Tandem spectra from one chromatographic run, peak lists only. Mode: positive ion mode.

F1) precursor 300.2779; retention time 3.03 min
# VERY STRONG, above 70% of base peak
300.2776
# MEDIUM, 10-30%
128.0646 / 257.2414 / 298.1427
# WEAK, below 10%
105.0700 / 140.1428 / 144.0580 / 169.1176 / 170.0688 / 177.9127 / 182.0990 / 194.0967 / 195.1032 / 219.0997 / 220.0974 / 222.1188 / 237.1548 / 265.1461

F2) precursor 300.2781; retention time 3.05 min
# VERY STRONG, above 70% of base peak
300.2780
# MEDIUM, 10-30%
220.1036 / 239.2397 / 298.1413
# WEAK, below 10%
140.1466 / 141.1442 / 169.1186 / 195.1028 / 213.0883 / 219.0990 / 221.1097 / 237.1476 / 257.2448 / 257.9749 / 258.0068 / 265.1496 / 271.0807 / 280.0738

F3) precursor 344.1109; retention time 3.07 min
# VERY STRONG, above 70% of base peak
344.1118
# MEDIUM, 10-30%
204.0648
# WEAK, below 10%
112.0430 / 160.0769 / 184.0657 / 198.0384 / 205.9984 / 207.1111 / 208.0919 / 265.1538 / 266.1618 / 267.1351 / 268.1005 / 274.1501 / 283.2606 / 310.1345 / 317.0707 / 327.1903

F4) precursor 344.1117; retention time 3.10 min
# VERY STRONG, above 70% of base peak
344.1108
# MEDIUM, 10-30%
189.0758 / 204.0628 / 265.1498 / 324.0369
# WEAK, below 10%
139.0425 / 149.0575 / 177.1676 / 191.9630 / 194.0977 / 199.1153 / 200.9873 / 241.0787 / 260.0912 / 280.1638 / 290.0266 / 301.1228 / 301.1746

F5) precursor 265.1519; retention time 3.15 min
# VERY STRONG, above 70% of base peak
265.1516
# STRONG, 30-70%
263.1238
# MEDIUM, 10-30%
154.9809 / 217.1193
# WEAK, below 10%
117.9653 / 128.9942 / 141.0547 / 143.9576 / 187.0749 / 193.0840 / 205.0537 / 225.0500 / 229.1319 / 234.0720 / 235.9362 / 236.1258 / 241.1032 / 247.1369

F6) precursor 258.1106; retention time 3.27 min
# VERY STRONG, above 70% of base peak
258.1085
# STRONG, 30-70%
183.1368
# MEDIUM, 10-30%
147.1172 / 184.1410 / 189.1642 / 190.1718 / 197.9738 / 255.1636 / 256.2604
# WEAK, below 10%
119.0898 / 123.1153 / 177.1567 / 178.9456 / 179.9628 / 181.1339 / 219.0985 / 237.0165 / 242.1519

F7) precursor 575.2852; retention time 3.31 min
# VERY STRONG, above 70% of base peak
299.1375
# STRONG, 30-70%
300.1387
# MEDIUM, 10-30%
301.1428 / 510.2776
# WEAK, below 10%
180.1122 / 181.0563 / 181.0831 / 253.1543 / 257.1250 / 281.1371 / 301.1215 / 302.1318 / 344.1813 / 479.2427 / 507.2151 / 511.2793 / 547.2036 / 571.1768

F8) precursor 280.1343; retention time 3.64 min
# VERY STRONG, above 70% of base peak
280.1339
# WEAK, below 10%
109.0961 / 125.0975 / 133.9897 / 139.0075 / 147.0061 / 167.0705 / 172.0760 / 176.1435 / 186.0933 / 196.0794 / 203.1042 / 210.0923 / 211.0952 / 220.1048 / 223.1310 / 252.1403 / 261.1468

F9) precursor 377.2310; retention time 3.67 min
# VERY STRONG, above 70% of base peak
377.2294
# STRONG, 30-70%
375.2145
# MEDIUM, 10-30%
375.1762
# WEAK, below 10%
243.1067 / 264.1927 / 265.0909 / 268.9284 / 273.0073 / 298.1355 / 299.1260 / 305.0412 / 307.1618 / 311.2003 / 329.1438 / 331.2378 / 359.1846 / 361.1260 / 375.1155

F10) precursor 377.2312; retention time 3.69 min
# VERY STRONG, above 70% of base peak
377.2296
# MEDIUM, 10-30%
375.2117
# WEAK, below 10%
133.1043 / 150.0992 / 153.0961 / 209.0746 / 217.1105 / 219.0550 / 255.1756 / 263.0728 / 275.0369 / 279.1926 / 297.0439 / 303.1359 / 322.8947 / 347.1649 / 360.2719 / 374.2219

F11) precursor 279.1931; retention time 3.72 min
# VERY STRONG, above 70% of base peak
279.1938
# STRONG, 30-70%
203.1077 / 252.1391 / 277.1386
# MEDIUM, 10-30%
125.1354 / 168.1379 / 196.1130 / 204.1113 / 209.0803 / 223.0971 / 224.1431 / 227.8832 / 228.0575 / 235.2121 / 240.0966 / 247.1326 / 263.9191 / 265.0584

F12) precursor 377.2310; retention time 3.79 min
# VERY STRONG, above 70% of base peak
377.2303
# MEDIUM, 10-30%
375.2091 / 375.2426
# WEAK, below 10%
109.1025 / 159.9986 / 205.1563 / 214.9108 / 216.8965 / 231.1045 / 258.9090 / 275.9355 / 279.7872 / 301.1778 / 337.0481 / 337.1833 / 355.1938 / 366.6732 / 374.2208

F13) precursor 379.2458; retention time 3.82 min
# VERY STRONG, above 70% of base peak
379.2448
# STRONG, 30-70%
377.2294
# WEAK, below 10%
103.0559 / 116.0706 / 157.1015 / 164.1488 / 179.0665 / 185.1389 / 208.1030 / 253.0814 / 298.9126 / 301.0809 / 303.8882 / 313.1449 / 341.1968 / 343.2734 / 357.4252 / 372.7346

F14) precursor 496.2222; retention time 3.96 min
# VERY STRONG, above 70% of base peak
496.2198
# WEAK, below 10%
140.1457 / 142.9850 / 226.9484 / 237.1178 / 263.1180 / 266.1258 / 269.1604 / 289.1323 / 309.1815 / 326.1683 / 393.2323 / 409.9873 / 419.2108 / 465.1871 / 480.3371 / 493.2603 / 494.2262

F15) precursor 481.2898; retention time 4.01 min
# VERY STRONG, above 70% of base peak
252.1394
# STRONG, 30-70%
253.1417
# MEDIUM, 10-30%
270.1500
# WEAK, below 10%
248.1600 / 254.1374 / 271.1487 / 394.2233 / 397.1570 / 441.2118 / 448.2589 / 452.2752 / 478.7025 / 481.2925

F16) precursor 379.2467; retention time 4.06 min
# VERY STRONG, above 70% of base peak
379.2452
# MEDIUM, 10-30%
148.0795 / 231.1879 / 377.2230
# WEAK, below 10%
152.9089 / 161.0676 / 163.0769 / 223.1340 / 226.9017 / 245.0811 / 249.1295 / 264.1906 / 274.1396 / 279.1967 / 301.1809 / 304.1726 / 355.1147 / 376.2773

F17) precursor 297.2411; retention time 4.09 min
# VERY STRONG, above 70% of base peak
297.2382
# MEDIUM, 10-30%
210.1493 / 295.1820
# WEAK, below 10%
121.1073 / 167.1689 / 183.1403 / 192.9816 / 219.1094 / 221.1377 / 223.1957 / 254.1432 / 257.9794 / 260.2010 / 264.1519 / 267.0712 / 283.1360 / 295.0779 / 295.2176

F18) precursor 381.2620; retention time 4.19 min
# VERY STRONG, above 70% of base peak
381.2611
# MEDIUM, 10-30%
379.2463
# WEAK, below 10%
97.0660 / 158.1261 / 160.1245 / 169.0192 / 191.0677 / 220.9634 / 230.0307 / 269.2061 / 296.1912 / 301.1744 / 307.2388 / 316.1001 / 318.2366 / 322.3907 / 362.2884 / 365.7021

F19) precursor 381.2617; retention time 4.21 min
# VERY STRONG, above 70% of base peak
381.2610
# MEDIUM, 10-30%
379.2468
# WEAK, below 10%
204.1484 / 249.9126 / 251.1412 / 268.2273 / 269.2094 / 275.9322 / 296.8860 / 297.2381 / 300.1666 / 313.2156 / 319.9332 / 320.0970 / 323.1058 / 334.8484 / 352.8982 / 364.8575

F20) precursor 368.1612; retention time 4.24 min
# VERY STRONG, above 70% of base peak
368.1607
# WEAK, below 10%
111.0822 / 129.0688 / 164.0622 / 216.9259 / 259.1941 / 285.1325 / 286.0743 / 291.2037 / 299.1400 / 301.2159 / 304.1765 / 329.1658 / 330.8506 / 334.0550 / 335.1435 / 352.1435 / 365.3730

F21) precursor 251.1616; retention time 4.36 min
# VERY STRONG, above 70% of base peak
251.1613
# MEDIUM, 10-30%
179.1439
# WEAK, below 10%
105.0679 / 107.0829 / 118.9987 / 121.1009 / 134.9730 / 154.9140 / 160.0489 / 165.1628 / 180.9519 / 190.9274 / 210.1062 / 213.0330 / 219.9644 / 229.1319 / 231.1337 / 249.0948

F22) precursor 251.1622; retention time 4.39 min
# VERY STRONG, above 70% of base peak
251.1622
# MEDIUM, 10-30%
233.1564
# WEAK, below 10%
59.9170 / 121.0680 / 141.0732 / 153.9588 / 170.9004 / 170.9238 / 177.1277 / 189.0846 / 191.1035 / 205.1250 / 209.0632 / 216.0970 / 223.1492 / 235.1665 / 249.1419 / 249.1865

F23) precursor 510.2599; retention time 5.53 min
# VERY STRONG, above 70% of base peak
510.2587
# WEAK, below 10%
137.0678 / 164.0673 / 203.0324 / 269.1114 / 278.2087 / 288.9258 / 306.8970 / 382.1423 / 431.1984 / 434.0299 / 447.9810 / 455.7401 / 469.6535 / 489.2636 / 490.6689 / 495.2514 / 508.3071

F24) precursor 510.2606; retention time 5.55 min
# VERY STRONG, above 70% of base peak
510.2603
# WEAK, below 10%
105.0700 / 149.1303 / 165.0503 / 181.0349 / 182.0808 / 278.2070 / 287.1255 / 350.8860 / 379.0439 / 396.7369 / 398.1852 / 404.9414 / 408.6948 / 443.1205 / 484.7792 / 492.2574 / 493.2488

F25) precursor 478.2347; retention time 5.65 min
# VERY STRONG, above 70% of base peak
478.2328
# WEAK, below 10%
107.0746 / 179.1238 / 195.0691 / 196.9612 / 215.0361 / 222.9112 / 224.1669 / 279.2047 / 370.1415 / 375.6606 / 387.4594 / 396.9886 / 401.1729 / 414.3427 / 415.4211 / 442.2406 / 475.2466

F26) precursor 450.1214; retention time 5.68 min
# VERY STRONG, above 70% of base peak
450.1201
# WEAK, below 10%
149.0889 / 202.1088 / 224.1997 / 336.1496 / 348.3030 / 370.2297 / 400.0059 / 405.1693 / 413.1768 / 448.3641

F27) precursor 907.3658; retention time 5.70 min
# VERY STRONG, above 70% of base peak
478.2321
# STRONG, 30-70%
450.1180 / 452.1152 / 480.2313
# MEDIUM, 10-30%
454.1154 / 479.2351 / 481.2324
# WEAK, below 10%
226.9438 / 244.7978 / 248.1066 / 256.1365 / 371.1647 / 425.2098 / 450.1742 / 451.1277 / 478.1765 / 768.3841 / 846.8912

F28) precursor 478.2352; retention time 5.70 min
# VERY STRONG, above 70% of base peak
478.2346
# WEAK, below 10%
477.3636

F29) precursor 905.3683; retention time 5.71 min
# VERY STRONG, above 70% of base peak
478.2325
# STRONG, 30-70%
450.1207 / 479.2350
# MEDIUM, 10-30%
452.1189 / 480.2283
# WEAK, below 10%
211.1488 / 247.0294 / 330.9481 / 417.8342 / 451.1288 / 453.1194 / 454.1120 / 478.3236 / 480.0969 / 481.2307 / 482.2368 / 573.2190 / 847.1113

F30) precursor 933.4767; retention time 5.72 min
# VERY STRONG, above 70% of base peak
478.2336
# STRONG, 30-70%
480.2309
# MEDIUM, 10-30%
479.2348 / 481.2345
# WEAK, below 10%
210.0224 / 261.0589 / 263.9288 / 345.1197 / 449.1863 / 478.1277 / 480.4327 / 480.5418 / 481.2838 / 482.2445 / 517.1060 / 529.2973 / 710.3640 / 866.3352

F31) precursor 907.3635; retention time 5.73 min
# VERY STRONG, above 70% of base peak
478.2337
# STRONG, 30-70%
450.1178 / 479.2320 / 480.2290
# MEDIUM, 10-30%
451.1235 / 452.1178 / 481.2360
# WEAK, below 10%
124.0802 / 362.9402 / 424.2301 / 441.8225 / 453.1227 / 454.1148 / 457.2497 / 473.3182 / 479.3997 / 482.2299 / 849.7844

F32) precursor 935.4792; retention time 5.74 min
# VERY STRONG, above 70% of base peak
478.2339
# STRONG, 30-70%
480.2313
# MEDIUM, 10-30%
479.2344
# WEAK, below 10%
302.2149 / 357.1395 / 424.2379 / 477.9888 / 478.6678 / 479.1252 / 481.2339 / 502.1716 / 720.2439 / 824.9851

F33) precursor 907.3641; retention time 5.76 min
# VERY STRONG, above 70% of base peak
478.2325
# STRONG, 30-70%
480.2303
# MEDIUM, 10-30%
450.1204 / 452.1182 / 479.2353
# WEAK, below 10%
451.1232 / 453.1180 / 454.1176 / 481.2325

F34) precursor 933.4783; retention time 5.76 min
# VERY STRONG, above 70% of base peak
478.2341
# STRONG, 30-70%
480.2306
# MEDIUM, 10-30%
479.2358
# WEAK, below 10%
481.2330 / 482.2414

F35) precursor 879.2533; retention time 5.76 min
# VERY STRONG, above 70% of base peak
450.1213
# STRONG, 30-70%
452.1194
# MEDIUM, 10-30%
451.1215 / 453.1227 / 478.2395
# WEAK, below 10%
183.0247 / 302.1804 / 406.1678 / 450.0265 / 450.1922 / 450.3127 / 451.1798 / 452.0565 / 454.1139 / 455.3451 / 480.2353 / 535.3822 / 687.3046

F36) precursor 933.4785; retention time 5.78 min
# VERY STRONG, above 70% of base peak
478.2340
# MEDIUM, 10-30%
479.2366 / 480.2314
# WEAK, below 10%
481.2360

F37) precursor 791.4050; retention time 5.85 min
# VERY STRONG, above 70% of base peak
791.3992
# MEDIUM, 10-30%
317.1448 / 659.3570
# WEAK, below 10%
159.0660 / 178.0428 / 218.9120 / 301.1675 / 315.1312 / 440.8985 / 452.1146 / 465.2472 / 535.1575 / 574.1395 / 661.3710 / 701.7443 / 716.4247 / 730.5898 / 739.9045

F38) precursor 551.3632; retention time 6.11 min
# VERY STRONG, above 70% of base peak
551.3587
# STRONG, 30-70%
263.1321 / 295.1585 / 313.1684
# MEDIUM, 10-30%
281.1413 / 296.1606 / 299.1510 / 331.1783
# WEAK, below 10%
105.0070 / 225.9855 / 254.9627 / 282.1420 / 314.1737 / 332.1812 / 336.1827 / 385.2299 / 504.7842 / 519.3254

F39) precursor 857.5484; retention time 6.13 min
# VERY STRONG, above 70% of base peak
301.1744 / 857.5457
# STRONG, 30-70%
302.1767
# MEDIUM, 10-30%
579.3591 / 581.3547
# WEAK, below 10%
67.9989 / 145.0653 / 263.0760 / 301.0811 / 328.1481 / 431.1900 / 456.3520 / 498.3166 / 580.3564 / 589.3322 / 595.3484 / 598.1294 / 782.6564

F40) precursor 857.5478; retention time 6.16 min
# VERY STRONG, above 70% of base peak
301.1747
# STRONG, 30-70%
857.5422
# MEDIUM, 10-30%
302.1790 / 303.1809 / 575.3450
# WEAK, below 10%
301.0085 / 301.2226 / 317.2155 / 329.1511 / 362.2238 / 497.3395 / 561.3776 / 573.3314 / 579.3561 / 580.3636 / 603.3098 / 633.3434 / 853.5153

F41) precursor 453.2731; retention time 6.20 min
# VERY STRONG, above 70% of base peak
453.2728
# STRONG, 30-70%
424.2266
# MEDIUM, 10-30%
198.0532
# WEAK, below 10%
118.0733 / 159.1211 / 171.0147 / 207.1766 / 249.1422 / 278.2145 / 301.1755 / 370.2279 / 406.2196 / 416.1313 / 424.2728 / 425.2107 / 450.1192 / 451.1316 / 451.2844

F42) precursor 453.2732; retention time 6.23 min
# VERY STRONG, above 70% of base peak
453.2725
# MEDIUM, 10-30%
424.2267
# WEAK, below 10%
94.1141 / 143.1539 / 159.9935 / 198.0546 / 216.9257 / 281.1537 / 301.1711 / 302.1975 / 335.1433 / 373.1669 / 405.1174 / 405.6744 / 437.7820 / 449.8109 / 450.1206 / 451.3174

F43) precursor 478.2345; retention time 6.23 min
# VERY STRONG, above 70% of base peak
478.2329
# MEDIUM, 10-30%
476.3022
# WEAK, below 10%
213.1346 / 218.0440 / 291.1323 / 302.1768 / 348.4257 / 369.1621 / 392.6640 / 475.3250

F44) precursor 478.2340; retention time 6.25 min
# VERY STRONG, above 70% of base peak
478.2327
# WEAK, below 10%
145.0629 / 156.0853 / 164.9249 / 171.1163 / 200.1021 / 262.9984 / 279.0385 / 356.2785 / 360.8878 / 387.8671 / 430.8758 / 437.1949 / 457.2281 / 471.2289 / 475.2554 / 475.9264 / 476.2982

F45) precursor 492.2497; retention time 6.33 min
# VERY STRONG, above 70% of base peak
492.2498
# MEDIUM, 10-30%
105.0716 / 490.2279
# WEAK, below 10%
190.0511 / 207.0306 / 246.0825 / 261.1265 / 263.1243 / 279.1894 / 292.9996 / 298.1767 / 359.2148 / 377.8936 / 382.6987 / 411.1848 / 419.0475 / 442.1819 / 490.2945

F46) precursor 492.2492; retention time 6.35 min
# VERY STRONG, above 70% of base peak
492.2502
# WEAK, below 10%
135.1072 / 191.1117 / 209.1265 / 226.9619 / 237.0779 / 249.1518 / 252.1895 / 280.2001 / 288.9315 / 353.1375 / 382.6599 / 393.8876 / 401.2490 / 403.2129 / 424.1723 / 427.2645 / 470.7323

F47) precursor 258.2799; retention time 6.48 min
# VERY STRONG, above 70% of base peak
258.2793
# STRONG, 30-70%
189.1622
# MEDIUM, 10-30%
133.1020 / 207.1732 / 256.2995
# WEAK, below 10%
109.1031 / 111.0779 / 111.1149 / 123.1202 / 126.1370 / 135.1163 / 137.0956 / 141.0896 / 147.1165 / 151.1140 / 155.1096 / 236.9019 / 256.2562

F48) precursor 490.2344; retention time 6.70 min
# VERY STRONG, above 70% of base peak
490.2332
# WEAK, below 10%
145.0460 / 165.1805 / 201.1591 / 206.1180 / 215.1441 / 266.1514 / 269.1144 / 272.0872 / 362.1667 / 383.1632 / 390.7532 / 395.9004 / 418.8843 / 424.9029 / 436.7454 / 442.1902 / 472.9887

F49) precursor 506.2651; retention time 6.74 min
# VERY STRONG, above 70% of base peak
506.2628
# WEAK, below 10%
90.9741 / 127.0349 / 180.1360 / 212.1187 / 236.1225 / 238.0869 / 285.3506 / 371.1725 / 374.8855 / 435.2451 / 439.1551 / 441.7718 / 463.1711 / 470.2915 / 477.1793 / 496.5627 / 503.3073

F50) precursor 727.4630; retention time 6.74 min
# VERY STRONG, above 70% of base peak
727.4601
# WEAK, below 10%
226.9540 / 301.1740 / 305.1766 / 327.2903 / 347.1561 / 349.1317 / 351.1316 / 405.2212 / 410.8658 / 430.9146 / 432.1324 / 451.1497 / 643.3888

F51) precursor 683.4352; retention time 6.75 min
# VERY STRONG, above 70% of base peak
683.4291
# MEDIUM, 10-30%
185.1009 / 333.2765
# WEAK, below 10%
145.0964 / 151.0099 / 193.1032 / 255.2103 / 345.1676 / 376.1582 / 391.2097 / 480.1402 / 505.3561 / 587.4103 / 649.3914 / 663.3986

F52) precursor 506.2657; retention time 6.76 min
# VERY STRONG, above 70% of base peak
506.2637
# WEAK, below 10%
140.1456 / 155.0650 / 198.1193 / 243.0198 / 288.9290 / 289.1625 / 326.0423 / 359.9432 / 369.1620 / 374.4311 / 375.7147 / 465.1610 / 465.2812 / 480.7338 / 491.7714 / 502.8094 / 504.2658

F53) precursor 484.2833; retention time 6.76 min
# VERY STRONG, above 70% of base peak
452.2540 / 453.2592
# MEDIUM, 10-30%
218.0578 / 452.3513 / 454.2532 / 484.2860
# WEAK, below 10%
91.0571 / 135.1233 / 136.0798 / 157.0566 / 161.1425 / 193.1974 / 201.0328 / 204.0715 / 217.1896 / 220.0564 / 370.7239 / 376.6643

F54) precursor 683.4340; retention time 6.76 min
# VERY STRONG, above 70% of base peak
683.4351
# WEAK, below 10%
195.0080 / 199.0982 / 225.0499 / 291.1016 / 366.2615 / 386.2382 / 409.2620 / 430.2769 / 434.7888 / 439.3324 / 597.3142 / 621.2354 / 621.3495 / 636.0660 / 646.3927 / 653.5065 / 679.7538

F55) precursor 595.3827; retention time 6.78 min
# VERY STRONG, above 70% of base peak
595.3815
# MEDIUM, 10-30%
143.0896 / 188.0698 / 215.0887 / 458.8682
# WEAK, below 10%
161.1335 / 195.0970 / 232.0908 / 244.1257 / 251.1695 / 273.1356 / 319.2286 / 371.9474 / 429.2085 / 444.2605 / 459.0856 / 575.0552 / 584.5345

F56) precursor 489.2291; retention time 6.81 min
# VERY STRONG, above 70% of base peak
489.2285
# WEAK, below 10%
164.0774 / 166.1002 / 177.1091 / 202.0975 / 235.1481 / 248.1443 / 359.1432 / 361.1601 / 362.8680 / 386.1013 / 389.7195 / 392.2342 / 454.2539 / 457.0239 / 486.2886 / 486.8011 / 486.9603

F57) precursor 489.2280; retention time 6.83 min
# VERY STRONG, above 70% of base peak
489.2286
# WEAK, below 10%
242.1117 / 286.1550 / 288.9326 / 296.9786 / 331.1692 / 340.1905 / 343.1815 / 350.8896 / 378.0447 / 387.2051 / 398.8677 / 421.1935 / 429.7654 / 442.1805 / 459.3630 / 485.3357 / 485.9630

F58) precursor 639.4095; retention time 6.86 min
# VERY STRONG, above 70% of base peak
639.4080
# WEAK, below 10%
112.8745 / 183.2132 / 200.2120 / 211.1143 / 243.1232 / 298.0704 / 329.1152 / 386.3011 / 406.4406 / 427.7214 / 463.3688 / 522.6427 / 553.2952 / 610.5916 / 619.4414 / 636.7745 / 637.3808

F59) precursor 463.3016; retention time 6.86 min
# VERY STRONG, above 70% of base peak
463.3056
# STRONG, 30-70%
266.1453
# MEDIUM, 10-30%
172.9935 / 212.0465 / 251.1529 / 255.0803 / 257.1283 / 278.2048 / 337.1797 / 373.7154 / 378.2383 / 395.2737 / 418.2252 / 419.2638 / 424.0044 / 442.1657 / 442.2033 / 461.3317

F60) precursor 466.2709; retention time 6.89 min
# VERY STRONG, above 70% of base peak
466.2699
# WEAK, below 10%
260.9113 / 276.1837 / 308.2515 / 324.1013 / 366.2124 / 374.8438 / 383.0652 / 391.2577 / 438.2323 / 463.3022 / 464.3049

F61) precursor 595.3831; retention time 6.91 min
# VERY STRONG, above 70% of base peak
595.3808
# WEAK, below 10%
125.0978 / 142.0537 / 155.0728 / 177.1782 / 178.0323 / 214.1152 / 377.2600 / 444.8990 / 469.2412 / 481.2235 / 496.2756 / 506.3286 / 507.2292 / 507.5879 / 508.3235 / 532.2667 / 547.1111

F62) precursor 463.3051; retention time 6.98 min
# VERY STRONG, above 70% of base peak
463.3037
# WEAK, below 10%
105.0741 / 107.9683 / 111.0466 / 127.0329 / 153.0937 / 168.9778 / 199.0956 / 258.0771 / 281.0938 / 337.1746 / 353.1638 / 374.4468 / 377.1901 / 393.2481 / 411.8634 / 420.1690 / 433.1886

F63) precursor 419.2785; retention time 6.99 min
# VERY STRONG, above 70% of base peak
419.2757
# WEAK, below 10%
117.0506 / 151.1471 / 163.9909 / 167.0559 / 204.1087 / 221.0462 / 293.1357 / 318.1522 / 319.2003 / 321.1020 / 330.2102 / 375.2637 / 384.0317

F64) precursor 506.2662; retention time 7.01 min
# VERY STRONG, above 70% of base peak
506.2664

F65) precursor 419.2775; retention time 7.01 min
# VERY STRONG, above 70% of base peak
419.2772
# WEAK, below 10%
81.1051 / 112.0471 / 139.0757 / 158.0685 / 162.9424 / 187.1130 / 199.1489 / 253.0879 / 351.1923 / 403.1889 / 416.2782 / 417.2593

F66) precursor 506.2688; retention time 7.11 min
# VERY STRONG, above 70% of base peak
504.2838 / 506.2692
# WEAK, below 10%
133.9668 / 138.0495 / 192.9430 / 204.0602 / 215.1033 / 228.0877 / 261.1298 / 305.0899 / 325.8555 / 382.1927 / 419.2432 / 431.2685 / 434.8636 / 469.3256 / 474.2538 / 504.4353

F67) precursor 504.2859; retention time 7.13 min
# VERY STRONG, above 70% of base peak
504.2849
# WEAK, below 10%
97.0737 / 136.0735 / 179.1463 / 183.2157 / 270.3117 / 277.0074 / 278.1779 / 310.1582 / 322.9981 / 407.1988 / 417.2971 / 444.9651 / 452.2113 / 459.7251 / 461.0233 / 474.2274 / 488.1674

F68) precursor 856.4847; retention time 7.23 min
# VERY STRONG, above 70% of base peak
856.4788
# MEDIUM, 10-30%
158.9643 / 226.9488 / 636.4722 / 646.3516 / 743.4003 / 745.4194 / 747.4966 / 814.4705
# WEAK, below 10%
191.0676 / 314.2798 / 442.1943 / 443.2580 / 623.3102 / 744.3991 / 785.2523 / 803.9907 / 854.4543

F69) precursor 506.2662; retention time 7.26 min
# VERY STRONG, above 70% of base peak
506.2671
# STRONG, 30-70%
504.2870
# WEAK, below 10%
109.1025 / 146.0619 / 221.1526 / 241.8516 / 265.8627 / 309.1429 / 356.1697 / 439.8708 / 441.6843 / 459.2307 / 470.2833 / 483.9292 / 485.2392 / 503.3510 / 504.1501 / 504.3604

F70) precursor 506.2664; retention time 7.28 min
# VERY STRONG, above 70% of base peak
506.2658
# STRONG, 30-70%
504.2831
# WEAK, below 10%
60.0542 / 127.0979 / 142.0607 / 165.1296 / 175.1151 / 270.3045 / 288.9257 / 305.1597 / 313.2862 / 325.7336 / 390.1796 / 401.2213 / 416.2495 / 422.0355 / 460.1270 / 504.3309

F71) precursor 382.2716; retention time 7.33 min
# VERY STRONG, above 70% of base peak
382.2690
# MEDIUM, 10-30%
168.0863
# WEAK, below 10%
99.0823 / 107.9620 / 157.0641 / 270.3173 / 308.6915 / 342.2380 / 360.2377

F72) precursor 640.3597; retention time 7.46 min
# VERY STRONG, above 70% of base peak
640.3586
# WEAK, below 10%
133.0888 / 189.1635 / 195.0557 / 204.1117 / 206.1042 / 278.2151 / 281.1055 / 349.1726 / 356.2205 / 384.3208 / 466.2700 / 488.2390 / 574.1736 / 597.2983 / 604.3861 / 623.3566 / 638.1320

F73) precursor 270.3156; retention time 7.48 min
# VERY STRONG, above 70% of base peak
270.3159
# STRONG, 30-70%
268.2642
# WEAK, below 10%
90.9799 / 111.0822 / 113.0564 / 113.0945 / 139.1062 / 175.1440 / 182.9638 / 184.1303 / 194.9748 / 212.1943 / 223.2027 / 225.2173 / 229.2103 / 233.1929 / 268.1654 / 268.2143

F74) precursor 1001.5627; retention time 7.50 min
# VERY STRONG, above 70% of base peak
1001.5538
# WEAK, below 10%
226.9507 / 288.9391 / 289.1285 / 313.2680 / 314.2729 / 437.1573 / 545.9235 / 611.3325 / 635.7345 / 681.5450 / 823.6414 / 909.3987 / 909.9329 / 913.5207 / 934.8456 / 954.8657 / 987.9274

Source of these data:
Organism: Cyanobacteria
Instrument: maXis
Preparation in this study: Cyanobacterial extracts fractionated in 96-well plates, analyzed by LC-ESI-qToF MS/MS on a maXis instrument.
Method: LC-ESI-qToF MS/MS, maXis
Title: Cyanobacteria
